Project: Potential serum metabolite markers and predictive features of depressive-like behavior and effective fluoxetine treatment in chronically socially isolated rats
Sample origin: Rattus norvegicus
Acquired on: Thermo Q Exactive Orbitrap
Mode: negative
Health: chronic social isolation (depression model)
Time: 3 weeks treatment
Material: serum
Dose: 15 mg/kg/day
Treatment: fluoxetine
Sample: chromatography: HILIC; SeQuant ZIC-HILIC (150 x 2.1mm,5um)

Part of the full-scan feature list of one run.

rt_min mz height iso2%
26.40 101.025 1.3e5 -
26.40 185.846 3.5e4 -
26.46 126.937 2.5e5 -
26.46 66.010 6.5e4 -
26.51 89.035 2.9e4 -
26.51 129.021 2.3e4 -
26.57 212.865 8.6e3 -
26.62 129.057 3.0e5 -
26.62 89.016 4.1e4 -
26.62 77.016 1.2e4 -
26.68 75.009 2.5e5 -
26.68 89.033 2.9e4 -
26.73 129.040 7.4e3 -
26.79 86.000 2.5e5 -
26.79 91.029 1.9e5 -
26.79 165.838 1.9e4 -
26.79 160.836 1.2e4 -
26.79 162.847 1.1e4 -
26.79 206.790 8.8e3 -
26.79 136.016 8.2e3 -
26.90 141.869 2.2e5 -
26.90 89.023 2.1e5 -
26.90 89.035 3.6e4 -
26.95 92.035 5.0e5 -
26.95 118.905 1.2e5 -
26.95 66.010 7.8e4 -
26.95 89.038 7.3e3 -
27.01 129.057 2.8e5 -
27.01 103.041 2.8e5 -
27.01 75.009 2.5e5 -
27.01 116.908 1.3e5 -
27.01 137.026 4.8e4 -
27.06 190.859 2.3e4 -
27.06 160.850 1.1e4 -
27.12 141.869 3.0e5 -
27.12 89.047 5.0e4 -
27.12 89.016 4.2e4 -
27.12 91.007 8.5e3 -
27.17 162.833 1.4e4 -
27.17 139.016 8.8e3 -
27.23 159.880 2.6e5 -
27.23 158.848 1.1e5 -
27.23 163.841 4.4e4 -
27.23 89.002 4.1e4 -
27.23 163.874 2.9e4 -
27.23 157.884 2.2e4 -
27.23 210.868 1.8e4 -
27.28 83.026 8.8e4 -
27.28 137.026 5.3e4 -
27.28 148.981 1.9e4 -
27.28 171.948 1.8e4 -
27.28 144.867 7.3e3 -
27.28 123.903 7.1e3 -
27.34 116.930 1.1e5 -
27.34 89.021 7.6e4 -
27.40 185.897 7.4e3 -
27.51 132.869 2.2e5 -
27.51 77.016 9.7e3 -
27.51 265.851 9.7e3 -
27.51 85.005 8.4e3 -
27.51 173.119 8.2e3 -
27.62 141.869 3.8e5 -
27.62 143.866 2.5e5 -
27.62 122.896 1.1e5 -
27.62 185.866 7.9e4 -
27.62 166.834 5.9e4 -
27.62 145.863 3.6e4 -
27.62 186.898 3.1e4 -
27.62 168.888 2.7e4 -
27.62 121.042 1.1e4 -
27.62 188.895 1.1e4 -
27.62 187.871 1.0e4 -
27.62 160.880 8.6e3 -
27.62 215.881 8.5e3 -
27.67 129.057 2.8e5 -
27.67 126.937 2.4e5 -
27.67 75.009 2.4e5 -
27.67 132.869 2.3e5 -
27.67 91.029 1.8e5 -
27.67 161.877 1.7e5 -
27.67 191.856 1.4e5 -
27.67 83.026 9.8e4 -
27.67 216.877 8.0e4 -
27.67 73.971 7.1e4 -
27.67 219.846 7.1e4 -
27.67 71.014 6.9e4 -
27.67 221.843 4.2e4 -
27.67 165.907 1.7e4 -
27.67 183.899 1.5e4 -
27.67 317.830 1.3e4 -
27.67 186.865 1.2e4 -
27.67 162.834 1.1e4 -
27.73 139.874 2.5e4 -
27.73 215.887 9.7e3 -
27.78 255.822 4.2e5 -
27.78 86.000 3.1e5 -
27.78 116.908 1.2e5 -
27.78 118.905 1.2e5 -
27.78 66.010 1.1e5 -
27.78 145.052 4.0e4 -
